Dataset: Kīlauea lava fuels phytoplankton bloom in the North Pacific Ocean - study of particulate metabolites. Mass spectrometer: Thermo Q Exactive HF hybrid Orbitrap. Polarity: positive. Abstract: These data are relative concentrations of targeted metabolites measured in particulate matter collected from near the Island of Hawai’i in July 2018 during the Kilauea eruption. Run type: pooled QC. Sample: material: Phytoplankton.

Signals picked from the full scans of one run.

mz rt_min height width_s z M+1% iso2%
363.163 2.17 4.3e4 4 - - -
244.902 2.17 3.6e4 13 - - -
116.972 2.18 8.7e4 142 - - -
223.064 2.18 4.5e4 119 - - -
105.004 2.18 3.7e4 44 - - -
154.967 2.18 3.6e4 58 - - -
260.151 2.19 6.6e4 106 - - -
222.920 2.19 3.4e4 12 - - -
114.055 2.19 3.2e4 8 - - -
227.175 2.20 4.1e5 5 1 12 -
176.928 2.20 3.6e4 11 - - -
104.009 2.20 3.1e4 43 - - -
111.522 2.21 6.2e4 7 - - -
110.055 2.21 3.6e4 43 - - -
249.157 2.21 3.2e4 3 - - -
284.149 2.22 2.5e5 4 1 15 -
303.884 2.22 1.4e5 159 - - -
149.096 2.22 3.7e4 48 - - -
211.170 2.22 3.7e4 19 - - -
209.043 2.22 3.4e4 8 - - -
108.045 2.22 3.2e4 10 - - -
159.962 2.23 4.5e4 117 - - -
97.029 2.23 3.9e4 44 - - -
276.913 2.23 3.2e4 8 - - -
130.159 2.23 3.1e4 10 - - -
248.051 2.24 8.8e4 187 - - -
220.051 2.24 7.4e4 54 - - -
265.155 2.24 4.3e4 2 - - -
278.891 2.25 4.1e4 33 - - -
302.207 2.25 3.6e4 2 - - -
215.993 2.25 3.4e4 16 - - -
225.030 2.25 3.2e4 4 - - -
174.977 2.26 4.4e4 143 - - -
107.951 2.26 3.7e4 94 - - -
110.522 2.27 2.0e5 97 - - -
158.118 2.27 1.1e5 8 - - -
372.187 2.28 6.2e4 5 - - -
239.967 2.28 3.3e4 41 - - -
198.185 2.28 3.1e4 5 - - -
104.107 2.29 3.9e4 33 - - -
111.092 2.29 3.8e4 33 - - -
101.528 2.29 3.3e4 8 - - -
148.019 2.30 4.4e5 83 - - -
113.017 2.30 4.8e4 20 - - -
122.020 2.31 3.4e5 183 - - -
156.102 2.31 1.0e5 4 - - -
128.107 2.31 8.9e4 5 - - -
121.065 2.31 3.7e4 103 - - -
101.071 2.31 3.1e4 6 - - -
174.113 2.32 1.5e5 4 - - -
219.170 2.32 5.0e4 2 - - -
196.095 2.32 4.6e4 2 - - -
118.968 2.32 3.8e4 63 - - -
252.054 2.33 3.5e4 3 - - -
176.928 2.34 3.4e4 60 - - -
245.186 2.35 2.0e5 4 - - -
185.117 2.35 3.7e4 19 - - -
166.139 2.36 3.6e5 4 1 17 -
174.070 2.36 7.2e4 3 - - -
117.067 2.36 5.9e4 3 - - -
152.032 2.36 3.1e4 5 - - -
134.094 2.37 3.1e5 4 1 12 -
121.095 2.37 1.4e5 4 - - -
118.073 2.37 9.6e4 3 - - -
166.130 2.37 9.2e4 3 - - -
189.060 2.37 6.1e4 6 - - -
111.056 2.37 3.3e4 13 - - -
110.519 2.37 3.2e4 4 - - -
262.913 2.37 3.2e4 8 - - -
132.004 2.38 1.0e5 614 - - -
378.215 2.38 8.0e4 3 - - -
120.089 2.38 7.8e4 3 - - -
114.965 2.38 7.4e4 156 - - -
181.127 2.38 7.3e4 3 - - -
147.641 2.38 6.3e4 4 - - -
148.573 2.38 5.2e4 3 - - -
90.508 2.38 4.5e4 40 - - -
133.086 2.38 4.3e4 3 - - -
151.979 2.38 4.3e4 108 - - -
101.097 2.38 4.0e4 108 - - -
119.080 2.38 3.9e4 3 - - -
194.059 2.38 3.7e4 20 - - -
179.107 2.38 3.5e4 134 - - -
125.045 2.38 3.4e4 14 - - -
105.954 2.38 3.1e4 16 - - -
102.013 2.39 2.1e5 247 - - -
146.093 2.39 1.9e5 4 - - -
111.044 2.39 6.4e4 7 - - -
245.159 2.39 5.7e4 5 - - -
155.975 2.39 5.7e4 124 - - -
191.927 2.39 3.5e4 35 - - -
137.133 2.39 3.5e4 22 - - -
222.920 2.39 3.3e4 3 - - -
160.133 2.39 1.6e5 4 - - -
126.972 2.39 1.3e5 201 - - -
151.092 2.39 1.2e5 4 - - -
197.097 2.39 1.2e5 3 - - -
142.123 2.39 9.9e4 3 - - -
96.961 2.39 6.3e4 84 - - -
140.996 2.39 4.8e4 66 - - -
123.049 2.39 4.7e4 5 - - -
169.066 2.39 4.2e4 6 - - -
150.014 2.40 3.4e5 218 - - -
111.522 2.40 5.9e4 9 - - -
227.201 2.40 3.6e4 37 - - -
112.967 2.41 7.7e4 194 - - -
197.154 2.41 3.8e4 29 - - -
233.112 2.41 3.1e4 5 - - -
99.014 2.44 1.1e5 23 - - -
295.165 2.44 5.0e4 4 - - -
160.987 2.45 3.7e4 98 - - -
190.072 2.46 8.6e4 5 - - -
265.155 2.47 8.5e4 4 - - -
141.054 2.47 4.8e4 12 - - -
111.522 2.48 5.4e4 9 - - -
99.014 2.50 7.5e4 9 - - -
217.107 2.50 6.2e4 6 - - -
135.970 2.51 3.2e4 13 - - -
291.106 2.52 4.8e4 73 - - -
129.055 2.52 3.8e4 69 - - -
166.991 2.52 3.9e4 20 - - -
161.970 2.52 3.8e4 21 - - -
199.997 2.53 3.5e4 6 - - -
184.986 2.54 1.9e5 158 - - -
125.964 2.54 4.5e4 106 - - -
111.056 2.54 3.4e4 40 - - -
100.040 2.56 3.2e4 11 - - -
214.253 2.57 9.9e4 9 - - -
214.258 2.57 6.0e4 5 - - -
245.186 2.58 1.6e5 4 - - -
139.982 2.58 8.8e4 224 - - -
111.522 2.58 5.7e4 12 - - -
295.165 2.60 6.4e4 5 - - -
258.043 2.60 4.6e4 6 - - -
200.972 2.61 1.7e5 204 - - -
171.102 2.61 8.1e4 92 - - -
256.044 2.61 5.8e4 6 - - -
100.033 2.61 5.4e4 4 - - -
191.031 2.61 4.6e4 3 - - -
186.981 2.62 7.3e4 148 - - -
276.913 2.62 3.7e4 21 - - -
207.985 2.63 3.8e4 49 - - -
206.068 2.65 5.7e4 4 - - -
324.192 2.65 3.9e4 4 - - -
99.014 2.66 1.0e5 7 - - -
214.901 2.66 5.1e4 39 - - -
120.033 2.66 3.2e4 23 - - -
302.914 2.69 3.4e4 12 - - -
213.924 2.70 1.2e5 8 - - -
260.924 2.70 3.4e4 4 - - -
214.257 2.71 8.1e4 4 - - -
111.044 2.71 5.2e4 19 - - -
254.987 2.73 3.6e4 17 - - -
245.159 2.74 4.0e4 3 - - -
99.532 2.77 4.5e5 234 - - -
213.927 2.78 8.9e4 4 - - -
111.521 2.78 4.0e4 10 - - -
393.210 2.79 2.0e5 5 1 18 -
371.228 2.80 2.5e5 5 1 18 -
416.286 2.80 1.4e5 5 - - -
116.002 2.81 3.9e5 52 - - -
157.974 2.81 3.3e4 53 - - -
194.059 2.81 3.1e4 12 - - -
99.014 2.81 8.4e4 12 - - -
97.008 2.82 6.1e4 132 - - -
135.965 2.82 4.9e4 148 - - -
221.154 2.82 3.2e4 16 - - -
204.967 2.83 7.8e4 168 - - -
263.926 2.83 5.0e4 148 - - -
295.165 2.83 4.5e4 4 - - -
190.848 2.83 3.3e4 5 - - -
100.040 2.84 3.2e4 8 - - -
229.073 2.85 6.0e4 187 - - -
154.036 2.85 3.1e4 3 - - -
273.955 2.86 3.2e4 37 - - -
133.975 2.87 6.7e4 117 - - -
185.117 2.87 4.2e4 21 - - -
432.223 2.87 3.6e4 6 - - -
197.154 2.87 3.3e4 91 - - -
292.942 2.87 3.1e4 12 - - -
111.522 2.88 4.1e4 10 - - -
252.046 2.88 3.5e4 34 - - -
97.029 2.90 3.2e4 52 - - -
402.234 2.90 1.4e5 5 1 20 -
169.122 2.90 1.1e5 7 - - -
154.036 2.90 3.1e4 3 - - -
146.093 2.91 8.6e4 4 - - -
177.132 2.92 6.0e4 4 - - -
329.135 2.92 5.6e4 4 - - -
147.990 2.95 7.0e4 163 - - -
104.107 2.95 3.3e4 16 - - -
191.927 2.95 3.1e4 23 - - -
255.944 2.96 7.6e4 188 - - -
181.086 2.96 3.1e4 4 - - -
185.115 2.98 6.3e5 5 1 9 -
107.071 2.98 1.1e5 5 - - -
208.191 2.99 2.0e5 5 - - -
278.891 2.99 3.8e4 77 - - -
225.030 2.99 3.3e4 31 - - -
190.032 3.00 1.4e5 4 - - -
